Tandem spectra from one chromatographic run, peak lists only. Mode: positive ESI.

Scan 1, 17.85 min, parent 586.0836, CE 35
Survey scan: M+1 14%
strong (>30%): 457.064
medium (5-30%): 511.066 243.055 354.087 439.039

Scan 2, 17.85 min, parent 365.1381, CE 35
strong (>30%): 235.101 347.278
medium (5-30%): 346.377 328.263

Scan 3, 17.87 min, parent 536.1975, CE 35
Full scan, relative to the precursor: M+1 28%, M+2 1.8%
strong (>30%): 324.885 195.010 177.176
medium (5-30%): 338.845 342.164 288.855 163.006 271.021
weak (<5%): 518.603

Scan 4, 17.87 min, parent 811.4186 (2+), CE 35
strong (>30%): 736.607 680.554
medium (5-30%): 679.814 737.569 1164.588 666.066 722.665 788.572 1065.460 1221.626 1165.533 801.842 793.148 787.823 727.782
weak (<5%): 994.525 794.155

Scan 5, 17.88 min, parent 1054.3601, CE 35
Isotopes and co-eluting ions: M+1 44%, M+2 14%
strong (>30%): 968.088 874.102
medium (5-30%): 372.129

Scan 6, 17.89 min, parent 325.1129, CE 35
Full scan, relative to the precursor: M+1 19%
strong (>30%): 268.180 162.968
medium (5-30%): 271.024 145.120 269.269 289.001 127.088 279.110
weak (<5%): 97.126

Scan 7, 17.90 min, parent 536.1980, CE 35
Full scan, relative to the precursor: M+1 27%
strong (>30%): 324.904 195.065 177.158
medium (5-30%): 338.883 342.165 270.995 288.881 518.292 163.056
weak (<5%): 355.744

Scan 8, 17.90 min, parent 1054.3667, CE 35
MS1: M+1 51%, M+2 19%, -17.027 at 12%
strong (>30%): 984.727 1035.633 740.039
medium (5-30%): 753.661 949.686

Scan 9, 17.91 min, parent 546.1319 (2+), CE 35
strong (>30%): 352.077 572.896 766.807 448.933
medium (5-30%): 378.943 703.118 177.126 324.895 766.072 528.445 720.964 195.147 271.111 365.950
weak (<5%): 914.893 367.025

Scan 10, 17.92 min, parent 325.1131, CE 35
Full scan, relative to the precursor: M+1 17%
strong (>30%): 268.162 162.948 270.915 144.953 288.997
medium (5-30%): 127.062 269.240 97.050 288.322 109.102 307.153 278.981
weak (<5%): 252.970

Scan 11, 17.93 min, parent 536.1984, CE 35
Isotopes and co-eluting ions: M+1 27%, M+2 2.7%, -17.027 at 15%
strong (>30%): 324.880 195.063 177.141
medium (5-30%): 356.402 338.959 342.085 163.085 270.959
weak (<5%): 518.150 288.975

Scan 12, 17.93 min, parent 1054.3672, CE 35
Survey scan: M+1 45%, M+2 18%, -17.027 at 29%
strong (>30%): 761.314

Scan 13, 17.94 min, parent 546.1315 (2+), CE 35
strong (>30%): 351.969 766.793 448.881 572.905
medium (5-30%): 766.042 572.021 703.107 379.050 720.961 177.187 914.464 271.074 325.136 195.010
weak (<5%): 378.395

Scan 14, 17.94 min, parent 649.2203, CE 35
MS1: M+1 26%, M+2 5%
strong (>30%): 324.822 486.669 630.917
medium (5-30%): 288.751 568.587 601.105 472.076 485.832 473.380 559.211 633.166 515.267 613.183 425.083 577.200 499.007 415.007 350.199
weak (<5%): 439.518 501.373 401.150 584.847

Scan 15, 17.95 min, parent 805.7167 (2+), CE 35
strong (>30%): 514.150 545.971 703.017 896.768 707.852 766.622 572.915 1090.628 324.973 378.945 448.790 611.537 433.117 351.991
medium (5-30%): 589.164 271.007 546.887 571.930 610.866 768.049 703.905 707.190

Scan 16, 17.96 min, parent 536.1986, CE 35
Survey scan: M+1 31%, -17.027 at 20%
strong (>30%): 325.016 195.077 177.112
medium (5-30%): 338.944 342.154 324.384 288.865 270.975 518.140 162.904
weak (<5%): 500.810

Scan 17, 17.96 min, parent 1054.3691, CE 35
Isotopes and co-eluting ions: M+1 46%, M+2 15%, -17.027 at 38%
strong (>30%): 354.774 697.728 1023.443
medium (5-30%): 466.080

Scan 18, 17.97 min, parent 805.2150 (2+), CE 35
strong (>30%): 513.709 545.596 610.481 707.471 765.930 351.743 571.940 895.785
medium (5-30%): 1089.882 448.200 1283.285 896.823 766.831 448.958 701.997 611.134 765.275 378.107 1089.094 324.832 703.114 379.141

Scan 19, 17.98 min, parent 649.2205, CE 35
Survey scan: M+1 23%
strong (>30%): 324.919 631.100 487.060
medium (5-30%): 486.406 560.847 603.338 473.137 349.327 351.254 271.129 535.037 573.092
weak (<5%): 472.125 613.326 586.326 536.342 289.088 599.939 559.266

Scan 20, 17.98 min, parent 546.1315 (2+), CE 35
strong (>30%): 352.056 766.759 448.919 573.050
medium (5-30%): 766.078 572.444 379.106 720.934 703.044 177.159 914.571 325.048 270.919 195.146
weak (<5%): 600.876

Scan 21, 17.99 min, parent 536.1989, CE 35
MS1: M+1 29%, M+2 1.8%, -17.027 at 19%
strong (>30%): 324.902 195.058 177.136
medium (5-30%): 339.114 342.107 288.870 518.391 270.996
weak (<5%): 163.110 338.380

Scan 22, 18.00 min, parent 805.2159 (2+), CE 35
strong (>30%): 610.500 545.513 707.314 513.565 351.580 572.006 765.924
medium (5-30%): 896.077 1089.625 514.241 701.883 448.464 1090.549 894.857 766.839 325.071 352.181 896.746 703.006 572.895 1283.565 379.154

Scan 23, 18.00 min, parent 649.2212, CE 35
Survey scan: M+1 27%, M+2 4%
strong (>30%): 325.022 486.850
medium (5-30%): 630.744 450.998 289.270 561.060 631.430 587.855 417.842 324.386 520.153 600.965 342.167 603.658 270.951
weak (<5%): 469.475 288.155 485.416 350.975

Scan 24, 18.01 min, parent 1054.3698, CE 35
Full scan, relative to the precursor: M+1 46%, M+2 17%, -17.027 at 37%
strong (>30%): 822.172

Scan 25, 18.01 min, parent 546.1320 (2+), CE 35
strong (>30%): 352.007 766.772 448.974 573.000 766.102
medium (5-30%): 379.136 572.281 720.819 702.897 448.356 177.196 914.746 271.081 324.945
weak (<5%): 195.062

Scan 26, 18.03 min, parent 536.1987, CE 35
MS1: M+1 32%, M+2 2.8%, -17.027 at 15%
strong (>30%): 325.014 195.011 177.178
medium (5-30%): 339.014 355.980 356.777 288.966 270.935 342.142 518.456
weak (<5%): 338.169 163.123

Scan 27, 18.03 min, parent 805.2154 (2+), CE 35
strong (>30%): 707.455 513.593 896.202 545.920 351.577 545.126
medium (5-30%): 1089.709 765.796 610.490 571.793 703.156 352.273 448.326 702.437 573.013 766.692 1090.635 897.115 379.070 701.284 611.109 730.254

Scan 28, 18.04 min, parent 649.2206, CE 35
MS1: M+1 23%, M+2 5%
strong (>30%): 324.957 486.690 560.388
medium (5-30%): 561.579 631.235 613.361 288.936 498.866 485.479
weak (<5%): 440.932 473.304

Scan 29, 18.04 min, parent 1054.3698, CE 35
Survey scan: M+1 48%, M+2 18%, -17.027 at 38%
strong (>30%): 962.625

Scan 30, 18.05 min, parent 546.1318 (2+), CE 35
strong (>30%): 352.026 766.764 572.868 449.031
medium (5-30%): 379.041 765.982 703.039 720.858 572.200 177.113 914.549 325.090 271.022 448.416 195.169

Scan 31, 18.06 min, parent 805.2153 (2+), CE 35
strong (>30%): 513.850 707.679 766.664 572.086 545.908 351.544 545.175 610.488 896.566 765.742 707.054 895.354
medium (5-30%): 573.028 448.841 703.022 324.885 1089.057 377.701 379.137 1283.340 1090.224 702.160

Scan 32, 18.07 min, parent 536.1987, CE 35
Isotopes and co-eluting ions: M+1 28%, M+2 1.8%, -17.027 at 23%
strong (>30%): 324.851 195.129 177.186
medium (5-30%): 518.322 356.188 338.838 162.935 356.846 342.098 517.287 374.099 270.918 288.912
weak (<5%): 338.186

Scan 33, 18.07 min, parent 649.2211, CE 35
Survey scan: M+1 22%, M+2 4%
strong (>30%): 325.059 486.778 486.152
medium (5-30%): 560.212 638.995 271.035 630.744 545.550 335.096 438.367 289.154 450.775 632.976 419.026 632.101
weak (<5%): 324.023 245.205 241.017 558.341

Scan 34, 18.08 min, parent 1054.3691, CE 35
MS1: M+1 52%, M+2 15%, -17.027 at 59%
strong (>30%): 738.430 892.431

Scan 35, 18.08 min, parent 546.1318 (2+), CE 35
strong (>30%): 766.819 352.050 572.842 448.928
medium (5-30%): 379.043 703.026 720.879 177.148 324.974 766.014 195.163 914.999 270.996 914.319
weak (<5%): 572.167

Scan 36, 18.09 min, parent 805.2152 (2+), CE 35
strong (>30%): 545.427 513.512 765.919 707.478 351.571 610.429 571.975
medium (5-30%): 703.091 1089.679 895.710 514.242 702.140 896.795 378.097 448.792 701.138 1283.132 379.117 764.844 324.989 609.747 894.645

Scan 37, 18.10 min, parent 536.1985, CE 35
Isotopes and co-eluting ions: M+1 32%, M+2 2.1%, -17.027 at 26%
strong (>30%): 325.067 517.510 504.711 518.268
medium (5-30%): 374.181 506.358 299.047 445.840 318.225 414.875 486.093 228.155 386.347 500.665 508.471 411.068 347.049 472.258 288.899 302.169 195.027 280.735

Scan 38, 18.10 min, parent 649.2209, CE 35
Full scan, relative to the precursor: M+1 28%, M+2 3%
strong (>30%): 560.408 325.068
medium (5-30%): 486.826 417.491 561.350 631.090 485.931 479.089 351.247
weak (<5%): 289.071 473.087 270.977

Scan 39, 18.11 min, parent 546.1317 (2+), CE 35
strong (>30%): 352.037 766.840 448.975 572.825
medium (5-30%): 378.982 766.025 703.083 720.942 177.193 914.707 572.042 195.023 325.093 271.007 600.974

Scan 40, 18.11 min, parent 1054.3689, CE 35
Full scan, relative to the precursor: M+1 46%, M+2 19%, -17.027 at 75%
strong (>30%): 892.433 891.724 379.206 738.328
medium (5-30%): 972.945

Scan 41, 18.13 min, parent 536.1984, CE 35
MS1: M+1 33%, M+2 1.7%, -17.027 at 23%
strong (>30%): 518.350 325.024 195.244 173.203 503.029
medium (5-30%): 356.094 511.818 496.152 488.948 351.317 467.921 374.289 423.887 437.904 519.399 439.254 271.153 504.133 386.316 388.467 405.003 346.073

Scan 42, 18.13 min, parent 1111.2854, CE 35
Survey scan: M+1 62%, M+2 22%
strong (>30%): 463.277 1053.425 1094.475

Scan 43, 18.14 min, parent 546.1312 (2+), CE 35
strong (>30%): 352.036 766.760 448.937 573.022
medium (5-30%): 379.101 572.383 766.145 703.018 720.879 177.058 914.644 325.020 271.006 195.171

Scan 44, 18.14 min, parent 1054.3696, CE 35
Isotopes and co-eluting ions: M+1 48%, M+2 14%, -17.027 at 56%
strong (>30%): 1036.841
medium (5-30%): 536.156

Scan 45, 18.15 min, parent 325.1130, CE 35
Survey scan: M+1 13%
strong (>30%): 268.150 163.009
medium (5-30%): 145.009 269.152 271.104 288.838 127.119 278.851

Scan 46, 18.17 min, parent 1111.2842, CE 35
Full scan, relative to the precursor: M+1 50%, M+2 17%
strong (>30%): 1052.323 834.847
medium (5-30%): 1093.603

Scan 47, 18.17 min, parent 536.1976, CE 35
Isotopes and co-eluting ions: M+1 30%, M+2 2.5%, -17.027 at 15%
strong (>30%): 324.923 194.979 517.867 177.173
medium (5-30%): 356.389 281.191 518.625 339.116 505.466 364.049 519.911 173.159 489.747 493.402 441.778 500.141 162.875 423.884 355.334 406.825
weak (<5%): 346.145 374.238

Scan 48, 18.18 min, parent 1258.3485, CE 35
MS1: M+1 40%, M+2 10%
strong (>30%): 463.080 932.910
medium (5-30%): 771.005 1095.290 1126.141 1080.544
weak (<5%): 430.909

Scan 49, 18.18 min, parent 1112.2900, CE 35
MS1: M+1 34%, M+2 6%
strong (>30%): 837.346 949.362
medium (5-30%): 1054.185

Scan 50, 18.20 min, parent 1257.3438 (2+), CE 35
strong (>30%): 1193.371

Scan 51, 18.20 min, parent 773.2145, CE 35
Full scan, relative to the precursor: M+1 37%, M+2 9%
strong (>30%): 449.161 287.159 611.002
medium (5-30%): 593.218
weak (<5%): 491.013

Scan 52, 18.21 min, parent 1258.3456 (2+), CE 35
strong (>30%): 463.247 770.681 933.023
medium (5-30%): 768.336

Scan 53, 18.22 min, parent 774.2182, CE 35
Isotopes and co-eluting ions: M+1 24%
strong (>30%): 450.060 611.878 449.187 288.120 594.148 287.269
medium (5-30%): 492.276 742.865 598.341 597.026 612.585 546.243 299.213 600.391 731.768 755.513 329.114
weak (<5%): 609.790 558.106

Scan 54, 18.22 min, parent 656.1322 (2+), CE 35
strong (>30%): 463.057 287.182 849.008 574.792 1149.062
medium (5-30%): 986.978 567.941 840.916 486.814 685.081 858.998 973.155 687.182 848.368 678.109 1148.230 839.856 309.087 679.125 972.441 686.562 684.034

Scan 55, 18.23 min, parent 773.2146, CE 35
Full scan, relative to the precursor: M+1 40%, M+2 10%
strong (>30%): 449.112 611.041 287.132
medium (5-30%): 593.157 610.391 597.134 491.062 431.220

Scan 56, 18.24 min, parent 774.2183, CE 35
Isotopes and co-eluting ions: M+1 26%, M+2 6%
strong (>30%): 611.034 449.106 287.062
medium (5-30%): 450.234 612.057 593.029 491.128 288.097 593.966 598.262

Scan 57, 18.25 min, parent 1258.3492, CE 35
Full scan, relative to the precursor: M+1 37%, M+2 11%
strong (>30%): 932.745 770.444 463.130
medium (5-30%): 810.768 884.736 598.410 771.135 1240.771

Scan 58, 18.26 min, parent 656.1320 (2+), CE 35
strong (>30%): 463.106 287.126 848.864 567.859 574.828 986.908
medium (5-30%): 1148.994 973.072 677.918 486.853 841.077 687.088 685.176 839.774 309.213 859.094 503.079 464.170 1135.199 972.226 679.043 857.738

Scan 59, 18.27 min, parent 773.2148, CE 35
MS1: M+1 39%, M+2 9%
strong (>30%): 610.996 449.129 287.170
medium (5-30%): 593.191 597.017 329.122 491.118

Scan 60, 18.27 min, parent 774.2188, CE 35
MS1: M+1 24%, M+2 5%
strong (>30%): 449.090 610.892 287.034 450.012 611.976
medium (5-30%): 288.082 593.099 594.144 491.100 597.171

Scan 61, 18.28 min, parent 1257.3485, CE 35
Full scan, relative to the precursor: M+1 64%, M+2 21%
strong (>30%): 1102.662 1107.912 903.041
medium (5-30%): 912.436

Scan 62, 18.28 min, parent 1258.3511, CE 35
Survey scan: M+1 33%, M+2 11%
strong (>30%): 1172.962

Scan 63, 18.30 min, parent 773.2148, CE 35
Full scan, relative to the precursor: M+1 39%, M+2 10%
strong (>30%): 449.041 287.110 611.054
medium (5-30%): 593.238 597.194 491.011 329.193
weak (<5%): 592.620

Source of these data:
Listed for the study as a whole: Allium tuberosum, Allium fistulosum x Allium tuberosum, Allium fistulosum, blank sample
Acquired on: LTQ-FT (Thermo Fisher Scientific)
Sample: cultivar: Nissatonegi; organism: Allium fistulosum; tissue: leaf
Data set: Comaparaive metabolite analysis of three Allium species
